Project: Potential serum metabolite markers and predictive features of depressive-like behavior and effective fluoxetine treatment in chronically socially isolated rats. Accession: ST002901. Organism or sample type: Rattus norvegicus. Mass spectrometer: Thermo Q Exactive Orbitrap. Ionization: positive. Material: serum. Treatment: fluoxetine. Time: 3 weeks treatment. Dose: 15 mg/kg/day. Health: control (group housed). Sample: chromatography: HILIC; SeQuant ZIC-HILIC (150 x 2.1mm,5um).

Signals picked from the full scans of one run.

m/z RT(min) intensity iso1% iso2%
83.0803 9.26 1.3e5 - -
480.3078 9.32 6.7e5 - -
189.1229 9.32 3.0e5 - -
584.3332 9.32 2.0e5 - -
506.3593 9.37 1.7e6 27 -
146.1172 9.37 1.0e6 - -
90.0911 9.37 6.2e5 - -
202.1181 9.37 5.3e5 - -
195.1234 9.37 4.5e5 - -
540.3651 9.37 3.1e5 - -
171.1487 9.37 1.8e5 - -
264.2677 9.37 1.8e5 - -
829.7123 9.37 8.2e4 - -
512.3335 9.43 1.6e6 25 -
204.1225 9.43 1.3e6 - -
380.2548 9.43 9.2e5 20 -
815.6971 9.43 8.5e5 56 -
468.3430 9.43 7.7e5 - -
459.2873 9.43 4.4e5 45 -
382.2706 9.43 3.8e5 - -
88.0755 9.43 3.1e5 - -
130.1588 9.43 3.0e5 - -
111.0550 9.43 3.0e5 - -
538.3484 9.43 2.7e5 32 -
218.1381 9.43 1.8e5 - -
102.1275 9.43 1.7e5 - -
60.0445 9.48 1.0e6 - -
144.0650 9.48 7.1e5 - -
129.1019 9.48 4.7e5 - -
328.1380 9.48 4.0e5 - -
758.5669 9.48 3.8e5 - -
88.0391 9.48 2.9e5 - -
810.5969 9.48 2.5e5 76 -
310.1274 9.48 2.0e5 - -
194.1172 9.48 1.5e5 - -
124.0393 9.48 1.4e5 - -
174.1120 9.48 1.4e5 - -
120.0653 9.48 1.1e5 - -
760.5797 9.48 9.7e4 - -
811.6636 9.48 8.2e4 - -
117.1019 9.48 8.1e4 - -
131.0811 9.53 1.2e6 - -
74.0599 9.53 7.6e5 - -
102.0911 9.53 7.1e5 - -
88.0503 9.53 6.3e5 - -
83.0576 9.53 6.0e5 - -
142.0859 9.53 5.5e5 - -
83.0652 9.53 1.9e5 - -
782.5667 9.53 1.8e5 - -
69.0447 9.53 1.3e5 - -
784.5778 9.53 1.0e5 - -
159.1124 9.59 1.5e6 15 -
80.0493 9.59 8.8e5 - -
213.9823 9.59 7.1e5 - -
110.0198 9.59 6.7e5 - -
172.9559 9.59 5.6e5 - -
85.0282 9.59 3.7e5 - -
279.1331 9.59 3.2e5 - -
130.0494 9.59 3.1e5 - -
146.0808 9.59 2.5e5 - -
133.0605 9.59 2.4e5 - -
786.5973 9.59 2.1e5 57 -
163.0598 9.59 1.4e5 - -
84.0660 9.59 1.3e5 - -
233.1489 9.59 1.1e5 - -
79.0414 9.59 1.1e5 - -
129.1043 9.59 9.3e4 - -
180.0861 9.64 1.0e6 - -
76.0755 9.64 7.5e5 - -
277.0884 9.64 7.3e5 - -
378.1591 9.64 6.0e5 - -
114.0911 9.64 4.6e5 - -
219.1333 9.64 4.5e5 - -
576.3273 9.64 4.5e5 35 -
245.1488 9.64 3.5e5 - -
592.3226 9.64 3.0e5 - -
159.0912 9.64 2.7e5 - -
203.0520 9.64 2.4e5 - -
127.0386 9.64 2.2e5 - -
290.1227 9.64 1.8e5 - -
759.5697 9.64 1.8e5 - -
367.1487 9.64 1.5e5 - -
230.1380 9.64 1.2e5 - -
67.0291 9.64 6.4e4 - -
64.0158 9.69 9.3e5 - -
105.0421 9.69 5.6e5 - -
126.0660 9.69 5.1e5 - -
112.1117 9.69 5.0e5 - -
359.1024 9.69 3.9e5 - -
145.0491 9.69 3.6e5 - -
104.0703 9.69 1.9e5 - -
142.1164 9.69 1.8e5 - -
190.1065 9.69 1.6e5 - -
128.1066 9.69 1.5e5 - -
61.0285 9.69 1.2e5 - -
143.0810 9.75 6.4e5 - -
162.0756 9.75 1.9e5 - -
516.1153 9.75 1.5e5 - -
247.1281 9.80 8.5e5 - -
413.1362 9.80 8.0e5 - -
297.1432 9.80 1.4e5 - -
83.0640 9.86 3.3e5 - -
144.1093 9.91 1.3e6 - -
301.2112 9.91 6.2e5 - -
144.0887 9.91 5.3e5 - -
144.0845 9.91 5.0e5 - -
71.0721 9.91 9.2e4 - -
84.0805 9.97 1.2e6 - -
551.0603 9.97 5.1e5 - -
88.0634 9.97 4.4e5 - -
550.0606 9.97 3.5e5 - -
393.0487 9.97 3.3e5 - -
391.0518 9.97 3.0e5 - -
67.0416 9.97 2.9e5 - -
340.0462 10.02 1.6e6 - -
118.0776 10.02 1.3e6 - -
336.0518 10.02 1.2e6 - -
707.0737 10.02 1.1e6 - -
554.0551 10.02 1.0e6 57 30
121.0642 10.02 1.0e6 - -
552.0584 10.02 9.4e5 - -
285.0459 10.02 7.8e5 - -
275.1956 10.02 7.6e5 - -
553.0576 10.02 6.8e5 - -
721.0528 10.02 6.0e5 - -
181.0370 10.02 6.0e5 - -
446.0519 10.02 5.7e5 - -
444.0547 10.02 5.6e5 - -
342.0432 10.02 5.3e5 - -
874.0683 10.02 5.2e5 77 65
287.0429 10.02 4.6e5 - -
872.0726 10.02 4.2e5 - -
283.0489 10.02 4.2e5 - -
166.0853 10.02 4.1e5 - -
499.0528 10.02 4.0e5 - -
873.0700 10.02 3.9e5 - -
501.0501 10.02 3.7e5 - -
128.0703 10.02 3.0e5 - -
105.0899 10.02 2.9e5 - -
605.0572 10.02 2.8e5 47 77
79.2282 10.02 2.6e5 - -
603.0597 10.02 2.1e5 - -
79.0061 10.02 1.8e5 - -
90.0604 10.02 1.8e5 - -
232.0432 10.02 1.7e5 - -
723.0480 10.02 1.4e5 - -
79.2275 10.02 1.4e5 - -
395.0460 10.02 1.3e5 - -
495.0599 10.02 1.2e5 - -
130.0673 10.07 1.6e6 - -
91.0540 10.07 7.7e5 - -
156.0738 10.07 5.2e5 - -
255.1331 10.12 1.5e6 - -
180.0861 10.12 1.2e6 - -
70.0639 10.12 5.2e5 - -
295.1277 10.12 4.8e5 - -
85.0282 10.12 4.3e5 - -
145.0491 10.12 3.8e5 - -
85.0838 10.12 1.1e5 - -
156.0417 10.18 1.2e6 - -
201.9898 10.18 6.4e5 - -
160.0364 10.18 5.2e5 - -
116.0639 10.23 1.2e6 - -
116.0784 10.23 7.3e5 - -
116.0374 10.23 4.9e5 - -
203.9870 10.23 3.3e5 - -
98.0600 10.23 2.0e5 - -
66.0339 10.23 1.5e5 - -
486.1957 10.23 1.3e5 - -
121.0807 10.28 1.4e6 - -
61.0398 10.28 7.4e5 - -
110.0200 10.28 3.4e5 - -
312.1103 10.28 2.2e5 - -
71.0621 10.28 1.9e5 - -
245.1601 10.28 1.6e5 - -
232.1175 10.28 1.1e5 - -
496.3384 10.34 8.8e5 29 -
182.9848 10.34 6.6e5 - -
158.0808 10.34 6.6e5 - -
83.0578 10.34 6.4e5 - -
148.0964 10.34 5.8e5 - -
520.3385 10.34 4.7e5 - -
203.1498 10.34 4.4e5 - -
124.0390 10.34 2.5e5 - -
168.0652 10.34 2.5e5 - -
522.3554 10.34 1.8e5 - -
344.0965 10.34 1.8e5 - -
261.1437 10.34 1.4e5 - -
195.1223 10.34 1.3e5 - -
545.3414 10.34 1.1e5 - -
104.1067 10.39 1.5e6 - -
456.1853 10.39 1.2e6 29 -
125.9374 10.39 8.6e5 - -
245.1490 10.39 7.6e5 - -
132.0653 10.39 6.5e5 - -
67.0417 10.39 3.8e5 - -
123.0550 10.39 3.6e5 - -
127.9349 10.39 3.5e5 - -
154.9898 10.39 2.4e5 - -
138.9951 10.39 2.3e5 - -
